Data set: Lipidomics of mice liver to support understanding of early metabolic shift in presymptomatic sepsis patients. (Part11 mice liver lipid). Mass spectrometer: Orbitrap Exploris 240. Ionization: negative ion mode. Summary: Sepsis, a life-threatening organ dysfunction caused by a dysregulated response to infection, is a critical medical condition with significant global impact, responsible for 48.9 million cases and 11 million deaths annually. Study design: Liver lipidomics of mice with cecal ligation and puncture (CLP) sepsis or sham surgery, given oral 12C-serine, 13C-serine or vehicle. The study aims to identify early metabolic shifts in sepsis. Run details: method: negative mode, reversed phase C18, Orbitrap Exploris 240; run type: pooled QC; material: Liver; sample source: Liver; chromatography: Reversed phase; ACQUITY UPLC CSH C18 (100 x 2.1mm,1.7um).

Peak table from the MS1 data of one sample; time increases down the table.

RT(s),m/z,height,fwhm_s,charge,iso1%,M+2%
64,582.002,9.2e5,3,1,46,25
64,694.288,8.9e5,4,1,31,-
64,632.318,8.9e5,3,1,26,-
64,547.073,8.8e5,5,1,40,26
64,475.071,7.3e5,5,1,36,92
64,203.087,5.8e5,5,-,-,-
64,516.024,5.7e5,3,1,39,-
64,423.074,5.0e5,4,-,-,-
64,864.089,4.1e5,4,1,86,87
64,425.071,3.6e5,3,-,-,-
64,548.982,3.5e5,3,-,-,-
64,519.995,3.4e5,5,-,-,-
64,387.097,3.3e5,3,-,-,-
64,762.275,3.2e5,4,1,49,-
64,532.989,3.2e5,3,-,-,-
64,203.074,3.0e5,5,-,-,-
64,554.983,2.6e5,7,-,-,-
64,424.074,2.5e5,3,-,-,-
64,530.986,2.5e5,3,-,-,-
64,554.301,2.4e5,4,-,-,-
64,616.292,2.4e5,4,-,-,-
64,487.021,2.4e5,3,-,-,-
64,830.263,2.3e5,2,-,-,-
64,546.981,2.1e5,4,-,-,-
64,501.050,1.9e5,3,-,-,-
64,517.118,1.8e5,4,-,-,-
64,824.246,1.7e5,3,-,-,-
64,892.231,1.7e5,5,-,-,-
64,826.117,1.6e5,3,-,-,-
64,542.076,1.6e5,5,-,-,-
65,470.019,1.0e6,3,1,44,23
65,560.982,4.2e5,4,1,33,-
65,630.236,4.0e5,3,-,-,-
65,558.982,3.4e5,4,-,-,-
65,559.983,2.7e5,4,-,-,-
65,546.075,2.7e5,4,-,-,-
65,557.982,2.3e5,4,-,-,-
65,319.228,2.1e5,5,-,-,-
65,814.062,1.7e5,3,1,81,-
65,419.050,9.3e5,3,1,44,19
65,571.973,8.2e5,5,1,38,51
65,519.078,4.5e5,5,1,40,34
65,571.054,3.9e5,5,1,39,-
65,530.024,3.6e5,5,-,-,-
65,832.111,3.6e5,4,1,48,-
65,568.265,3.4e5,3,-,-,-
65,595.096,2.6e5,4,-,-,-
65,450.262,2.2e5,3,-,-,-
66,511.962,1.5e6,5,1,46,80
66,535.019,1.4e6,3,1,30,22
66,515.958,4.0e5,5,1,23,-
66,544.998,2.8e5,5,-,-,-
66,534.967,2.8e5,5,-,-,-
66,536.965,1.8e5,4,-,-,-
67,507.023,1.8e5,3,-,-,-
68,551.983,3.8e5,5,1,43,49
68,562.012,2.3e5,3,1,41,-
68,355.028,2.6e5,17,1,33,-
69,581.043,3.2e5,3,1,39,35
70,590.346,8.6e5,3,1,29,7
70,221.842,1.7e5,15,-,-,-
72,297.047,6.8e5,4,-,-,-
73,607.078,7.1e5,4,1,44,33
73,626.002,1.8e5,4,1,48,64
75,489.051,1.2e6,4,1,35,20
75,507.975,1.7e5,4,1,44,57
77,219.845,2.4e5,17,-,-,-
77,473.283,1.8e5,3,1,33,-
80,210.950,1.6e6,18,-,-,-
80,551.983,1.1e6,3,1,42,55
80,463.095,9.5e5,3,1,37,24
80,562.012,7.7e5,3,-,-,-
80,493.242,6.5e5,7,1,30,-
80,587.959,5.4e5,3,1,35,77
80,417.135,5.0e5,3,1,26,-
80,551.069,5.0e5,3,1,43,30
80,509.100,3.5e5,3,-,-,-
80,526.090,3.5e5,3,-,-,-
80,523.126,2.9e5,5,1,25,-
80,563.069,2.6e5,3,1,45,29
80,299.026,2.5e5,3,-,-,-
80,597.989,2.5e5,3,1,53,48
80,629.046,2.3e5,3,-,-,-
80,207.976,2.1e5,8,-,-,-
80,204.974,2.0e5,16,-,-,-
80,868.233,1.9e5,4,-,-,-
80,653.082,1.8e5,4,1,42,-
80,445.084,1.6e5,3,-,-,-
80,593.025,1.6e5,5,1,52,-
80,568.352,1.6e5,4,-,-,-
81,256.955,1.5e6,17,-,-,-
81,608.318,1.1e6,4,1,31,6
81,670.288,9.2e5,4,1,28,11
81,532.019,8.2e5,4,1,35,26
81,738.275,5.3e5,4,1,29,-
81,221.025,5.0e5,19,1,8,-
81,480.309,4.9e5,4,1,33,-
81,341.049,4.2e5,16,1,16,-
81,592.292,3.4e5,4,-,-,-
81,507.061,3.4e5,4,-,-,-
81,530.302,2.9e5,4,1,42,32
81,1035.662,2.7e5,3,1,53,-
81,676.305,2.7e5,4,1,36,-
81,228.960,2.4e5,16,-,-,-
81,582.063,2.2e5,3,-,-,-
81,806.262,2.1e5,4,-,-,-
81,800.246,2.0e5,4,-,-,-
81,654.312,1.6e5,4,-,-,-
81,521.991,1.2e6,5,1,42,51
81,299.002,4.3e5,18,-,-,-
81,346.018,2.8e5,6,-,-,-
81,553.046,2.6e5,4,1,41,-
81,475.071,2.1e5,4,-,-,-
81,656.299,1.7e5,4,-,-,-
81,252.997,1.6e5,12,-,-,-
82,591.986,4.7e5,3,1,51,-
82,511.962,4.5e5,3,1,37,-
82,423.074,1.7e5,5,-,-,-
83,581.957,1.1e6,3,1,41,56
83,573.926,3.8e5,3,-,-,-
83,299.044,4.0e5,7,-,-,-
83,483.040,2.4e5,3,-,-,-
84,1014.125,1.1e6,5,-,-,-
84,549.090,8.2e5,6,-,-,-
84,298.047,5.3e5,6,-,-,-
84,656.020,4.9e5,6,1,57,40
84,226.007,3.9e5,3,-,-,-
84,590.977,3.0e5,7,-,-,-
84,594.014,2.8e5,7,1,47,-
84,974.155,2.2e5,4,-,-,-
84,227.005,2.1e5,5,-,-,-
84,604.044,2.0e5,6,-,-,-
84,632.817,1.8e5,14,-,-,-
84,407.157,1.7e5,5,-,-,-
84,647.071,1.6e5,8,-,-,-
85,573.390,1.4e6,4,1,31,-
85,621.092,1.3e6,6,1,53,30
85,590.041,1.0e6,5,-,-,-
85,1013.128,8.7e5,5,-,-,-
85,544.038,7.7e5,5,-,-,-
85,591.042,6.9e5,5,1,56,-
85,1016.123,6.5e5,5,-,-,-
85,593.097,6.5e5,6,1,47,-
85,582.236,5.5e5,4,-,-,-
85,520.266,5.3e5,3,1,41,-
85,561.040,4.4e5,4,-,-,-
85,621.001,4.3e5,4,-,-,-
85,203.074,4.1e5,4,-,-,-
85,601.008,4.1e5,5,1,29,66
85,620.094,3.9e5,5,-,-,-
85,575.069,3.8e5,4,-,-,-
85,635.001,3.8e5,6,1,45,60
85,623.000,3.5e5,5,1,55,-
85,620.000,3.1e5,3,-,-,-
85,387.097,2.7e5,7,-,-,-
85,546.037,2.6e5,5,-,-,-
85,633.000,2.4e5,6,-,-,-
85,285.065,2.3e5,3,-,-,-
85,501.089,2.3e5,4,-,-,-
85,965.208,2.1e5,4,1,51,-
85,650.222,2.0e5,5,-,-,-
85,617.002,1.8e5,5,-,-,-
85,629.001,1.8e5,6,-,-,-
85,626.002,1.7e5,5,-,-,-
85,669.115,1.7e5,7,-,-,-
85,630.997,1.7e5,3,-,-,-
85,1035.134,1.6e5,5,-,-,-
85,581.061,1.3e6,5,1,43,-
85,499.071,1.0e6,4,-,-,-
85,203.087,9.5e5,4,-,-,-
85,551.087,8.4e5,6,1,50,21
85,487.112,8.0e5,5,1,46,22
85,645.992,7.7e5,6,1,48,56
85,445.085,7.0e5,3,-,-,-
85,607.006,6.6e5,3,1,30,-
85,501.069,6.0e5,3,1,47,-
85,433.103,5.9e5,5,1,31,-
85,419.050,5.1e5,3,-,-,-
85,545.039,4.4e5,5,-,-,-
85,533.118,4.1e5,4,-,-,-
85,526.091,4.0e5,5,-,-,-
85,605.005,3.7e5,4,-,-,-
85,491.090,3.5e5,3,-,-,-
85,604.007,3.3e5,4,-,-,-
85,570.846,3.3e5,12,-,-,-
85,634.001,2.7e5,5,3,79,-
85,313.078,2.6e5,5,-,-,-
85,541.100,2.3e5,5,-,-,-
85,621.957,2.2e5,7,-,-,-
85,679.048,2.2e5,4,-,-,-
85,696.304,2.1e5,4,-,-,-
85,580.018,2.0e5,5,-,-,-
85,950.179,1.7e5,4,-,-,-
86,550.090,4.4e5,5,-,-,-
86,201.071,4.4e5,5,-,-,-
86,591.136,2.5e5,5,-,-,-
86,583.985,1.8e5,6,-,-,-
86,227.496,1.6e5,4,-,-,-
86,991.205,1.6e5,5,1,74,-
87,1012.127,1.1e6,5,-,-,-
